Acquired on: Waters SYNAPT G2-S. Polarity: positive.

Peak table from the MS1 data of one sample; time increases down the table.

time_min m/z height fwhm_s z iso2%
14.43 194.927 1.5e2 13 - -
14.43 220.113 1.3e2 7 - -
14.43 277.869 1.0e2 9 - -
14.45 187.125 2.8e2 5 - -
14.45 413.264 2.3e2 10 - -
14.45 151.924 1.4e2 6 - -
14.45 192.159 1.1e2 20 - -
14.46 289.914 1.5e2 7 - -
14.46 247.893 1.5e2 13 - -
14.46 177.967 1.1e2 18 - -
14.48 136.063 1.3e2 17 - -
14.48 145.930 1.1e2 27 - -
14.48 182.962 8.7e1 9 - -
14.51 244.918 1.7e2 16 - -
14.51 165.037 1.4e2 17 - -
14.51 174.128 9.2e1 6 - -
14.54 130.008 3.2e2 10 - -
14.54 187.128 2.3e2 9 - -
14.54 151.922 2.2e2 6 - -
14.54 186.901 8.7e1 7 - -
14.54 181.110 6.5e1 13 - -
14.56 261.920 1.7e2 16 - -
14.56 155.962 9.5e1 10 - -
14.58 194.117 3.5e2 11 - -
14.58 194.953 2.0e2 12 - -
14.58 219.898 1.2e2 13 - -
14.58 101.940 8.8e1 14 - -
14.59 144.103 2.3e2 4 - -
14.59 123.055 1.6e2 16 - -
14.59 159.018 1.5e2 17 - -
14.59 174.993 1.2e2 42 - -
14.59 181.934 6.3e1 6 - -
14.59 113.952 6.2e1 9 - -
14.61 220.932 1.2e2 8 - -
14.61 247.926 6.0e1 7 - -
14.63 192.948 9.0e1 6 - -
14.63 345.874 7.2e1 11 - -
14.65 205.024 9.6e1 25 - -
14.65 158.971 8.0e1 9 - -
14.66 413.271 2.3e2 7 - -
